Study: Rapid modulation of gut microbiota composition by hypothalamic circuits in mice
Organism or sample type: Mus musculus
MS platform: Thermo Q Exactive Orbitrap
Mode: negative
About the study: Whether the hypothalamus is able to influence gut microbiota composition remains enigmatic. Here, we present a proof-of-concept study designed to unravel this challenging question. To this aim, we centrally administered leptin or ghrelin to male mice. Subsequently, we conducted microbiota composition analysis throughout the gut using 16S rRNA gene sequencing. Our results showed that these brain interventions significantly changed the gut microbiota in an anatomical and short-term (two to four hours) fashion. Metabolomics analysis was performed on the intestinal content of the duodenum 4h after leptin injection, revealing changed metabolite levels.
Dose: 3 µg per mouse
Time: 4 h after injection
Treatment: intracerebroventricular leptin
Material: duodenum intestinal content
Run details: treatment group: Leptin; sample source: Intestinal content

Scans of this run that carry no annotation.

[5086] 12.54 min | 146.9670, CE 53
**over 50%** 61.9884
**5 to 20%** 125.6495 / 118.4188

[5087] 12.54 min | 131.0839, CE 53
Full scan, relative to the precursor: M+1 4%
**over 50%** 131.0847
**20 to 50%** 121.0505 / 114.0212 / 113.0382 / 91.9919

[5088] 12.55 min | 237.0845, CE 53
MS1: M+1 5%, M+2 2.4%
**over 50%** 61.9883

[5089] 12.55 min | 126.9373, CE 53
**over 50%** 82.9468
**20 to 50%** 91.9900 / 76.8635 / 69.1236

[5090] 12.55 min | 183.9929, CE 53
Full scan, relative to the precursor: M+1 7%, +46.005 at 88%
**over 50%** 68.9958
**20 to 50%** 113.9903 / 91.9908 / 69.9993
**5 to 20%** 84.0274

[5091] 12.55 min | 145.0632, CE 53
**over 50%** 138.3977 / 91.9916
**20 to 50%** 61.7696 / 54.0283 / 51.1934 / 50.7071

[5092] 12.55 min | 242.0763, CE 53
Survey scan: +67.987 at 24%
**over 50%** 131.0841
**20 to 50%** 228.8856 / 158.8510 / 118.9485 / 53.0214

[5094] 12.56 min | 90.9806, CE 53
**over 50%** 87.5934 / 66.5113 / 60.0905 / 55.3365 / 53.8032

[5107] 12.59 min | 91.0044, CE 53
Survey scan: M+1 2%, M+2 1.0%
**over 50%** 86.4268 / 82.9536 / 57.6881 / 56.2997

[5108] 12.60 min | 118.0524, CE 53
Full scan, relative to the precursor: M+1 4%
**over 50%** 74.0250
**20 to 50%** 118.0524 / 72.0093
**5 to 20%** 91.9934

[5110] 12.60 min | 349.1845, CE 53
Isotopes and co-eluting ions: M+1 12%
**over 50%** 131.0841
**20 to 50%** 91.9919
**5 to 20%** 280.0163 / 259.0797 / 210.2091 / 92.0587

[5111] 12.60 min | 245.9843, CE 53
**over 50%** 61.9884
**5 to 20%** 153.1336 / 140.7655 / 91.9901 / 90.5168
**up to 5%** 50.8691

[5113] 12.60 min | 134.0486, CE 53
**over 50%** 134.0489 / 107.0375
**20 to 50%** 116.0091 / 113.9723 / 91.9914 / 73.9696 / 66.0180 / 60.9800

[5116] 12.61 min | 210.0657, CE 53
**over 50%** 182.0904 / 131.0842 / 91.9906
**20 to 50%** 65.0482

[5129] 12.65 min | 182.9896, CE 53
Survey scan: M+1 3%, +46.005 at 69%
**over 50%** 68.9959
**20 to 50%** 112.9872

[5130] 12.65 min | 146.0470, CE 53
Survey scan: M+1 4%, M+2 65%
**over 50%** 102.0577 / 91.9934 / 91.9886 / 70.1040 / 65.9794

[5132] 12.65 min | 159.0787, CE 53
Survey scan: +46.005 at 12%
**over 50%** 119.0798 / 108.1608 / 51.4762

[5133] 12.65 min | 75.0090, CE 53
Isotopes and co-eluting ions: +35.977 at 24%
**over 50%** 75.0092
**5 to 20%** 75.4497

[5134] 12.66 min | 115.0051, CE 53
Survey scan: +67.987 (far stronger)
**over 50%** 105.7503 / 102.4418 / 89.2800 / 60.5718 / 59.4901 / 56.0401

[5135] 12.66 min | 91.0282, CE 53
**over 50%** 86.0333 / 59.7016 / 58.5583

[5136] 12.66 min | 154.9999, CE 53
**over 50%** 155.0004 / 127.0963 / 93.0603 / 91.9930 / 74.1069 / 70.0899 / 55.0187
**20 to 50%** 72.0813 / 69.0485

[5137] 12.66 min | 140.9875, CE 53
**over 50%** 111.9950 / 94.4775 / 58.4063 / 57.9827 / 56.9428

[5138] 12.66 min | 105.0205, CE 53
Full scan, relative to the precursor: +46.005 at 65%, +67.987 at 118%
**over 50%** 59.0138
**20 to 50%** 98.1268 / 90.8868 / 58.9962

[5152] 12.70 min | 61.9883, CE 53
**over 50%** 61.9885

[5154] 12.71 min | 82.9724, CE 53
**over 50%** 81.1196 / 78.9275 / 65.2394 / 56.7950 / 55.2075 / 53.3681

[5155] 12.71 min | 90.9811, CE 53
**over 50%** 86.2646 / 85.2641 / 81.1661 / 77.2228 / 76.1750 / 69.0354 / 60.2299 / 56.2259

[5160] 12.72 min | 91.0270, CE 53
**over 50%** 84.8244 / 84.2890 / 82.6603

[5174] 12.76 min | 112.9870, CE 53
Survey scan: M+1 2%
**over 50%** 68.9958
**up to 5%** 112.9873

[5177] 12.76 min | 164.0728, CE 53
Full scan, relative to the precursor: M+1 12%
**over 50%** 91.9895
**20 to 50%** 147.0459 / 139.5667 / 104.2535 / 100.8374 / 79.4827 / 67.5536 / 62.3431 / 53.2061

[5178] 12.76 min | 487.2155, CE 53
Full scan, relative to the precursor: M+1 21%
**over 50%** 487.2160 / 91.9930 / 88.0413 / 73.0412
**20 to 50%** 265.2408 / 177.0930 / 129.1513 / 83.0254

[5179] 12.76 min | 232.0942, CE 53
**over 50%** 99.9269
**20 to 50%** 183.2911 / 121.3004 / 97.4801 / 83.5450 / 74.0250
**5 to 20%** 95.2212 / 50.1151

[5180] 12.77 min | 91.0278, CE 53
**over 50%** 81.2331 / 73.6900 / 56.2344 / 51.5725

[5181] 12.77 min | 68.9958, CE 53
**over 50%** 66.8629 / 66.6297 / 65.5940 / 63.3044 / 61.9325 / 61.8063 / 61.6546 / 61.3493 / 60.2009 / 58.3925 / 57.1562 / 56.4020 / 53.9633 / 53.5815

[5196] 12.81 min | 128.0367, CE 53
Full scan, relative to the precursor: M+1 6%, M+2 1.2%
**over 50%** 128.0369
**5 to 20%** 82.0303 / 59.8496 / 55.8118 / 53.0056 / 51.5256
**up to 5%** 78.4265 / 51.1927

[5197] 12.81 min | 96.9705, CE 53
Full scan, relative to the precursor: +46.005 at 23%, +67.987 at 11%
**over 50%** 78.9594
**5 to 20%** 96.9706

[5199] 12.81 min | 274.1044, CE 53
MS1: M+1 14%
**over 50%** 240.2828 / 226.5570 / 193.3814 / 164.4883 / 66.2154 / 60.8471 / 57.0080 / 54.3637 / 51.8647 / 50.7385

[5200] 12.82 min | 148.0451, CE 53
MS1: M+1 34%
**over 50%** 118.0731 / 110.8224 / 78.7741 / 77.7510 / 65.4528

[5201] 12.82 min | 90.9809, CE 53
**over 50%** 88.3993 / 64.6678

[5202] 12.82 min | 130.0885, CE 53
**over 50%** 61.9884
**20 to 50%** 91.9900 / 64.2109 / 59.0317 / 56.2811

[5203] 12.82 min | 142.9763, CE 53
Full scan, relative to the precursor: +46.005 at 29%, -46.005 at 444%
**over 50%** 78.9594
**20 to 50%** 96.9707
**5 to 20%** 91.9887
**up to 5%** 91.9932

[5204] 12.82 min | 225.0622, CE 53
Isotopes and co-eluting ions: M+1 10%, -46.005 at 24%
**over 50%** 91.9901
**20 to 50%** 76.9598 / 53.6445

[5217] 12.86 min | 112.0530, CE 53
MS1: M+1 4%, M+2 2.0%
**over 50%** 112.0531
**up to 5%** 95.4200 / 50.6828

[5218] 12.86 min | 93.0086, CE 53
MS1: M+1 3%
**over 50%** 52.2080 / 50.8721

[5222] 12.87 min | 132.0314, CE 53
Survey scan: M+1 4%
**over 50%** 91.9920 / 88.0413
**20 to 50%** 109.7093 / 106.5932 / 63.5286 / 58.3003 / 56.3731 / 52.3963

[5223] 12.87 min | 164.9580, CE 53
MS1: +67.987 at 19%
**over 50%** 78.9594
**20 to 50%** 96.9706
**5 to 20%** 91.9934
**up to 5%** 56.9077

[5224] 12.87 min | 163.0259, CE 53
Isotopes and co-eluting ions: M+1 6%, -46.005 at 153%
**over 50%** 117.9203 / 88.9656 / 68.5790 / 65.7828 / 59.6886 / 54.9681 / 50.6348

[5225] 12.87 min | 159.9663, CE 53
**over 50%** 61.9884
**20 to 50%** 78.9595
**5 to 20%** 86.5665 / 67.6546 / 67.2741 / 53.6358

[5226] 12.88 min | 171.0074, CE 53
**over 50%** 78.9593
**5 to 20%** 164.6789 / 157.4023 / 91.9921 / 85.6276 / 81.3085 / 74.6289 / 71.5439 / 68.9250 / 68.4834 / 67.1696 / 54.4088 / 53.1189

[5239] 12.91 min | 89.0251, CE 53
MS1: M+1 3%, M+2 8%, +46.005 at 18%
**over 50%** 89.0251
**up to 5%** 72.4142 / 71.0142 / 69.4322 / 66.1699 / 65.0418 / 56.4695

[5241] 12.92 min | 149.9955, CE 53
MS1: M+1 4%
**over 50%** 125.2529 / 66.5634 / 61.5496 / 50.1079

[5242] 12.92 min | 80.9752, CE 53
**over 50%** 78.1754 / 73.2621

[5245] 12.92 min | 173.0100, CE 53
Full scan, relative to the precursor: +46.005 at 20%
**over 50%** 126.0987 / 119.8916 / 78.9927 / 50.0137

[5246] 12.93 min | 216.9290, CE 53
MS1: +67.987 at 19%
**over 50%** 78.9595
**5 to 20%** 105.7154 / 91.9917 / 83.4070 / 72.8536

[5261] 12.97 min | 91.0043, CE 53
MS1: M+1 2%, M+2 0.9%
**over 50%** 86.1356 / 74.9456 / 65.0682 / 53.4530

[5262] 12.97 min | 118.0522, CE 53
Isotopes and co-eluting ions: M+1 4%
**over 50%** 74.0250 / 72.0092
**20 to 50%** 118.0525
**5 to 20%** 91.9900 / 50.9081

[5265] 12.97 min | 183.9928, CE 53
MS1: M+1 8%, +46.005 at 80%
**over 50%** 69.9993 / 68.9959
**20 to 50%** 91.9908
**5 to 20%** 151.1524 / 69.0822

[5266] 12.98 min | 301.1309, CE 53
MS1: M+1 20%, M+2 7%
**over 50%** 265.0286 / 216.2238 / 137.8459 / 108.0584 / 98.8998 / 81.0464

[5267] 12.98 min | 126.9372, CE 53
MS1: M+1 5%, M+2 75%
**over 50%** 82.9467
**20 to 50%** 94.3137 / 91.9924 / 71.2845 / 61.3377 / 61.3112 / 55.5220 / 54.6184 / 50.6054

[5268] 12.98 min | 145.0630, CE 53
**over 50%** 124.5878 / 115.2574 / 109.3656 / 104.2977 / 91.9894 / 86.6913 / 77.9277 / 73.5317 / 56.8592

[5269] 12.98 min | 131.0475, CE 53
**over 50%** 110.3533 / 91.9905 / 77.8010
**20 to 50%** 94.9389 / 82.5885 / 54.4289

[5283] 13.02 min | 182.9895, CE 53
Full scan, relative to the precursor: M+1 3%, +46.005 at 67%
**over 50%** 68.9959
**20 to 50%** 112.9872

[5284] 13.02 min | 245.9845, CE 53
**over 50%** 61.9883
**5 to 20%** 91.9920
**up to 5%** 198.0541 / 77.0922

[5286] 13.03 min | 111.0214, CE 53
**over 50%** 78.9595
**20 to 50%** 111.0212 / 94.0584 / 86.6960 / 70.8144 / 65.5781 / 65.3282 / 61.8053

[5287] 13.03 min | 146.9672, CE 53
**over 50%** 61.9884
**5 to 20%** 91.9895 / 60.0771 / 52.0572

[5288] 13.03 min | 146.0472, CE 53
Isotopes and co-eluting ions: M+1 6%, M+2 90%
**over 50%** 114.9588 / 112.6055 / 104.5652 / 102.0570 / 96.7158 / 91.9902 / 61.4619 / 54.7526

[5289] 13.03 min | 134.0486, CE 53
**over 50%** 134.0488 / 116.0090 / 72.0173
**20 to 50%** 111.8734 / 107.0376 / 91.9898 / 73.9963 / 68.9343

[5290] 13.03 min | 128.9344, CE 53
**over 50%** 99.6417 / 90.6996 / 84.3474 / 80.6660 / 76.2588 / 59.3545 / 57.5086 / 53.7414

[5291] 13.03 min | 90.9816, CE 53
**over 50%** 79.7672 / 75.4340 / 64.2615 / 51.1908

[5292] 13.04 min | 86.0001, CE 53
**over 50%** 86.0002
**20 to 50%** 79.8611

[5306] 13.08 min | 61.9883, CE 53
**over 50%** 61.9885

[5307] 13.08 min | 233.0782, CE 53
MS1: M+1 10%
**over 50%** 102.0569 / 78.9594
**20 to 50%** 128.0368 / 100.9273 / 79.8951 / 73.9408 / 58.0027

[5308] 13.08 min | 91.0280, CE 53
**over 50%** 77.6884 / 77.0173 / 72.5682 / 68.9896 / 59.7174

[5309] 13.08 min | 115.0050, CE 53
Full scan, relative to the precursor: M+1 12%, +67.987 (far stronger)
**over 50%** 113.0422 / 109.1697 / 84.3810 / 71.8567 / 71.0141 / 60.0812 / 53.4678 / 51.5220

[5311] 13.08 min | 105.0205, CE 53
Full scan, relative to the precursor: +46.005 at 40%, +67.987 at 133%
**over 50%** 59.0138
**20 to 50%** 105.0208
**5 to 20%** 79.8420 / 79.3165 / 74.4739 / 64.9339 / 59.4625 / 55.6364 / 52.2455

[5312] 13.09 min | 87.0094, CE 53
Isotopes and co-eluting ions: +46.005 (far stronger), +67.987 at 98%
**over 50%** 84.4117 / 82.8383 / 70.6854 / 67.4205 / 60.8171 / 58.5018 / 57.1849

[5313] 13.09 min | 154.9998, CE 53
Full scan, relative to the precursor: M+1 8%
**over 50%** 91.9901 / 78.9598
**20 to 50%** 145.2321 / 88.2492 / 79.2311 / 69.1690 / 55.0189

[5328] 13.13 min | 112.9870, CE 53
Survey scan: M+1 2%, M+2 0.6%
**over 50%** 68.9959

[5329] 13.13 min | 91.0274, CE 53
**over 50%** 85.5007 / 74.1516 / 53.8582

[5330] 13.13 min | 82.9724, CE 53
**over 50%** 62.9401 / 60.8470 / 56.4874 / 54.3015 / 53.3286

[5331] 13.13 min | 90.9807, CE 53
**over 50%** 72.6556 / 66.5185 / 66.2675 / 65.4838 / 56.9244 / 55.8072

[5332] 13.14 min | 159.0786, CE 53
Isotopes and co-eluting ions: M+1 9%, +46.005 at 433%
**over 50%** 156.3715 / 135.7551 / 124.9808 / 91.9940 / 91.9889 / 77.8206 / 63.6965 / 56.2840
**20 to 50%** 57.3402

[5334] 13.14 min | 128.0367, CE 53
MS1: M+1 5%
**over 50%** 101.7704 / 95.4674 / 91.9897 / 87.3541 / 84.9438
**20 to 50%** 87.5544 / 86.1736 / 54.3931

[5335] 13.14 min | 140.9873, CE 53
**over 50%** 129.5269 / 111.2296 / 99.1671 / 91.9913

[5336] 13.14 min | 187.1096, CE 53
**over 50%** 142.8140 / 95.1156 / 91.9899 / 71.7312 / 68.2943 / 59.5741 / 51.5580

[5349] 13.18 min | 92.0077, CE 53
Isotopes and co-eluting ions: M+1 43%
**over 50%** 82.1125 / 61.3733 / 56.9154 / 54.8838 / 52.6804

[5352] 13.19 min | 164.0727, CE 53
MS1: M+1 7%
**over 50%** 91.9913
**20 to 50%** 147.0465 / 73.9300 / 72.0093 / 59.9204

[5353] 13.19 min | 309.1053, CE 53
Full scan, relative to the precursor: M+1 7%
**over 50%** 61.9882
**20 to 50%** 140.0852 / 73.0411
**5 to 20%** 56.9210

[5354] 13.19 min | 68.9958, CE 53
**over 50%** 69.0096

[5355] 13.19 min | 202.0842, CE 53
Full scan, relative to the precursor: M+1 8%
**over 50%** 161.8716 / 118.4834 / 101.8422 / 96.0223 / 91.9922
**20 to 50%** 162.4173 / 59.4930 / 52.8593

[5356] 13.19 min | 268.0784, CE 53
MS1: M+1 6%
**over 50%** 61.9883
**20 to 50%** 241.0588 / 220.9996 / 206.8834 / 91.9898

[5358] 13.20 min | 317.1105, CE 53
**over 50%** 91.9931 / 91.9882
**20 to 50%** 205.8077 / 94.9020 / 68.0461
